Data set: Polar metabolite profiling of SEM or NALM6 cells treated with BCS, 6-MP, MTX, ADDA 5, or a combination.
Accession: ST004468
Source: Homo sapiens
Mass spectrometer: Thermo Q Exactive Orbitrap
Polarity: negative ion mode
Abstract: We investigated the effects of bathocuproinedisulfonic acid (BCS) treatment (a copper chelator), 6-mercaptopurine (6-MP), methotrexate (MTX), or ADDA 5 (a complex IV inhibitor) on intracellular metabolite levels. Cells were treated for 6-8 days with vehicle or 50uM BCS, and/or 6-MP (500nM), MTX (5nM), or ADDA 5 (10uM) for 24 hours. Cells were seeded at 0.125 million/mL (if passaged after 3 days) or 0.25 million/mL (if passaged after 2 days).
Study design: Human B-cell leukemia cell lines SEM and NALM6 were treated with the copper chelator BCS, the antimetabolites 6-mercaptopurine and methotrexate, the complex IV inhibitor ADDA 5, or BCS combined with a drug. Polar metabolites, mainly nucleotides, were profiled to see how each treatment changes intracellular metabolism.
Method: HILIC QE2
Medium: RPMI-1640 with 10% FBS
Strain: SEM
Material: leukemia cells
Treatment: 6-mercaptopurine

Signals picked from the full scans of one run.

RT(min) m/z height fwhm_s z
10.25 543.034 3.6e5 9 1
10.25 190.950 3.2e5 10 -
10.25 128.982 3.1e5 9 -
10.25 263.017 2.0e5 19 -
10.25 110.992 1.9e5 45 -
10.25 449.105 1.4e5 25 -
10.27 88.012 1.7e6 9 -
10.27 86.987 2.4e5 10 -
10.27 628.058 1.6e5 13 -
10.27 258.038 1.6e5 8 -
10.27 602.135 1.2e5 16 -
10.27 380.048 1.2e5 4 -
10.30 103.004 6.8e5 69 -
10.30 129.025 5.8e5 15 -
10.30 129.060 3.4e5 6 -
10.30 566.114 2.4e5 27 -
10.30 444.016 2.1e5 16 -
10.30 193.036 1.8e5 16 -
10.30 233.007 1.6e5 10 -
10.30 820.086 1.6e5 6 -
10.30 319.048 1.4e5 18 -
10.30 258.985 1.3e5 7 -
10.32 147.025 8.3e5 9 -
10.32 73.029 7.9e5 22 -
10.32 147.078 4.7e5 19 -
10.32 613.143 3.5e5 9 -
10.32 584.125 3.2e5 19 1
10.32 361.018 3.0e5 11 1
10.32 84.017 2.6e5 26 -
10.32 279.948 2.2e5 11 -
10.32 301.018 1.4e5 18 -
10.32 138.987 1.3e5 7 -
10.34 425.004 1.3e6 19 -
10.35 281.028 6.0e5 19 1
10.35 520.991 3.9e5 15 -
10.35 530.100 3.8e5 16 1
10.35 86.001 3.7e5 23 -
10.35 251.018 3.5e5 18 -
10.35 615.056 1.4e5 4 -
10.35 548.110 1.4e5 15 -
